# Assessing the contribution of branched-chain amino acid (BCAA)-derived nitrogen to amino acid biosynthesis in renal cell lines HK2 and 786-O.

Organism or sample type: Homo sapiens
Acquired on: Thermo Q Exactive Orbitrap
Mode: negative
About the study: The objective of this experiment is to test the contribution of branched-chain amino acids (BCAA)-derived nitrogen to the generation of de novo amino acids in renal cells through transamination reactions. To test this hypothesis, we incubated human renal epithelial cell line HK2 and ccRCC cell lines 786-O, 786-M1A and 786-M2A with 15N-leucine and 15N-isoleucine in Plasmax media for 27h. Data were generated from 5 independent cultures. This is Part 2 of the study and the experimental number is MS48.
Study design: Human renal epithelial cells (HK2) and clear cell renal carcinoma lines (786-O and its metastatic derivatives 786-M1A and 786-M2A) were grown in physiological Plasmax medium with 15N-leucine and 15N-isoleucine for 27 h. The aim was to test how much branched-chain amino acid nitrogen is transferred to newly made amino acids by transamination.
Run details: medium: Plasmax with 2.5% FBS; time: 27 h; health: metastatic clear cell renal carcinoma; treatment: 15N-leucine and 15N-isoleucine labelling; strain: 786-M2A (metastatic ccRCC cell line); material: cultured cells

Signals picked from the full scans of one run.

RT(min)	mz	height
12.06	140.011	6.5e5
12.06	274.025	2.6e5
12.06	117.008	1.1e5
12.06	358.869	8.6e4
12.08	103.999	5.9e5
12.08	138.019	5.3e5
12.08	272.947	2.8e5
12.08	308.968	1.3e5
12.08	254.936	1.3e5
12.08	554.823	1.3e5
12.08	574.796	6.2e4
12.08	222.764	5.5e4
12.10	133.010	5.5e5
12.10	105.936	5.4e5
12.10	152.986	2.4e5
12.10	238.976	2.4e5
12.10	172.025	1.5e5
12.10	207.102	1.2e5
12.10	216.981	1.1e5
12.10	654.762	8.2e4
12.10	182.996	7.2e4
12.10	237.980	7.1e4
12.12	221.059	1.7e5
12.12	135.945	1.6e5
12.12	326.988	1.5e5
12.12	237.988	1.2e5
12.12	328.967	6.5e4
12.14	200.986	9.5e4
12.14	631.798	7.9e4
12.14	201.975	7.5e4
12.14	244.170	6.9e4
12.16	259.022	6.0e5
12.16	96.965	2.1e5
12.16	180.900	1.6e5
12.16	96.942	9.2e4
12.18	96.979	5.4e5
12.18	234.913	3.7e5
12.18	175.946	2.9e5
12.18	146.024	2.8e5
12.18	194.973	2.0e5
